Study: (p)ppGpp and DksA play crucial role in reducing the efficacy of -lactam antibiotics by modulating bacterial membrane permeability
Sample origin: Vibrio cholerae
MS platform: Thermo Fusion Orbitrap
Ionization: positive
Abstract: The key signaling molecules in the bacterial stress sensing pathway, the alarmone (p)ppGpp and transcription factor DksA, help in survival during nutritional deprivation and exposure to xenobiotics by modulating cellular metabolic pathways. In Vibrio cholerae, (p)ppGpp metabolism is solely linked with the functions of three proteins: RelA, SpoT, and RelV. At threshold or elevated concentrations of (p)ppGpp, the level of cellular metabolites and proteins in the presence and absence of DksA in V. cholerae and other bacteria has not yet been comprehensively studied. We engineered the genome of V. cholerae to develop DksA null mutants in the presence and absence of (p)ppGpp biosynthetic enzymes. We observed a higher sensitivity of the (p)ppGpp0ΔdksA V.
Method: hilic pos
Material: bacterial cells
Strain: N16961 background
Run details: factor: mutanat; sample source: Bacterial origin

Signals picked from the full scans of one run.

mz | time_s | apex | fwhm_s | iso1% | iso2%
285.094 | 10 | 4.7e3 | 19 | - | -
343.225 | 11 | 4.8e3 | 16 | - | -
81.045 | 11 | 4.7e3 | 16 | - | -
930.275 | 11 | 4.5e3 | 12 | - | -
139.050 | 11 | 4.5e3 | 9 | - | -
555.557 | 13 | 4.8e3 | 39 | - | -
414.215 | 15 | 3.0e4 | 7 | - | -
434.313 | 15 | 1.9e4 | 11 | - | -
624.436 | 17 | 5.5e3 | 16 | - | -
915.337 | 17 | 5.4e3 | 44 | - | -
909.345 | 17 | 5.2e3 | 21 | - | -
510.327 | 17 | 4.8e3 | 18 | - | -
292.876 | 20 | 5.4e3 | 32 | - | -
782.808 | 20 | 4.7e3 | 18 | - | -
329.765 | 20 | 4.4e3 | 23 | - | -
371.256 | 22 | 5.4e3 | 35 | - | -
199.206 | 24 | 6.9e3 | 34 | - | -
827.625 | 24 | 5.4e3 | 16 | - | -
306.272 | 26 | 6.2e3 | 21 | - | -
553.369 | 26 | 5.5e3 | 34 | - | -
351.330 | 26 | 4.7e3 | 30 | - | -
768.307 | 27 | 7.3e3 | 30 | - | -
257.248 | 27 | 4.4e3 | 19 | - | -
137.944 | 29 | 5.1e3 | 27 | - | -
192.175 | 29 | 5.1e3 | 25 | - | -
268.104 | 29 | 4.5e3 | 34 | - | -
139.148 | 31 | 6.5e3 | 44 | - | -
907.520 | 31 | 4.6e3 | 18 | - | -
612.182 | 31 | 4.3e3 | 11 | - | -
273.110 | 35 | 4.4e3 | 19 | - | -
276.254 | 36 | 6.7e3 | 32 | - | -
388.342 | 36 | 5.6e3 | 34 | - | -
294.834 | 36 | 5.3e3 | 32 | - | -
481.624 | 36 | 5.0e3 | 41 | - | -
930.274 | 36 | 4.5e3 | 18 | - | -
405.694 | 36 | 4.4e3 | 27 | - | -
118.123 | 38 | 4.6e3 | 12 | - | -
538.163 | 38 | 4.5e3 | 27 | - | -
792.790 | 38 | 4.4e3 | 18 | - | -
909.345 | 38 | 4.3e3 | 16 | - | -
338.342 | 40 | 5.7e3 | 23 | - | -
221.138 | 40 | 5.7e3 | 12 | - | -
973.169 | 40 | 5.6e3 | 19 | - | -
136.105 | 40 | 5.2e3 | 34 | - | -
100.076 | 40 | 4.7e3 | 16 | - | -
306.740 | 42 | 5.4e3 | 27 | - | -
491.268 | 42 | 5.2e3 | 16 | - | -
894.407 | 42 | 4.9e3 | 14 | - | -
479.627 | 42 | 4.9e3 | 35 | - | -
902.393 | 42 | 4.8e3 | 9 | - | -
267.172 | 42 | 4.8e3 | 25 | - | -
197.873 | 42 | 4.5e3 | 23 | - | -
955.198 | 42 | 4.4e3 | 9 | - | -
112.076 | 42 | 4.3e3 | 7 | - | -
113.060 | 43 | 4.2e3 | 34 | - | -
107.070 | 45 | 5.9e3 | 43 | - | -
766.310 | 45 | 4.3e3 | 12 | - | -
151.097 | 47 | 5.3e3 | 11 | - | -
207.159 | 47 | 4.8e3 | 21 | - | -
686.201 | 49 | 6.5e3 | 30 | - | -
502.265 | 49 | 5.3e3 | 28 | - | -
563.208 | 52 | 2.4e4 | 7 | - | -
491.292 | 52 | 2.0e4 | 7 | - | -
672.343 | 54 | 5.5e4 | 7 | - | -
655.316 | 54 | 5.2e4 | 7 | - | -
583.305 | 54 | 4.5e4 | 7 | - | -
357.240 | 54 | 2.6e4 | 9 | - | -
780.538 | 54 | 1.9e4 | 5 | - | -
347.316 | 54 | 1.2e4 | 9 | - | -
548.347 | 56 | 4.4e4 | 7 | - | -
769.499 | 56 | 3.4e4 | 7 | 49 | -
788.494 | 56 | 3.1e4 | 5 | - | -
539.276 | 56 | 2.9e4 | 7 | - | -
708.517 | 56 | 2.8e4 | 7 | - | -
777.539 | 58 | 5.6e4 | 7 | - | -
311.258 | 58 | 5.1e4 | 9 | - | -
771.479 | 58 | 4.6e4 | 7 | - | -
762.528 | 58 | 4.3e4 | 7 | - | -
589.519 | 58 | 3.3e4 | 7 | - | -
752.545 | 58 | 3.1e4 | 7 | - | -
694.474 | 58 | 2.7e4 | 7 | - | -
495.441 | 59 | 5.0e4 | 7 | - | -
731.427 | 59 | 4.4e4 | 7 | 39 | -
640.392 | 59 | 2.2e4 | 7 | - | -
578.374 | 61 | 3.7e4 | 9 | - | -
536.165 | 61 | 2.4e4 | 7 | - | -
725.467 | 63 | 4.2e4 | 7 | - | -
564.338 | 65 | 5.7e4 | 7 | - | -
662.475 | 65 | 5.3e4 | 14 | - | -
354.336 | 65 | 4.7e4 | 7 | - | -
864.700 | 65 | 2.5e4 | 11 | - | -
809.540 | 65 | 2.4e4 | 7 | - | -
300.290 | 66 | 5.4e4 | 7 | - | -
445.293 | 66 | 4.8e4 | 11 | - | -
489.318 | 66 | 4.1e4 | 16 | - | -
374.244 | 66 | 1.7e4 | 9 | - | -
488.301 | 68 | 5.1e4 | 9 | - | -
664.462 | 68 | 5.1e4 | 11 | 36 | -
298.274 | 68 | 3.6e4 | 9 | - | -
272.222 | 68 | 3.5e4 | 5 | - | -
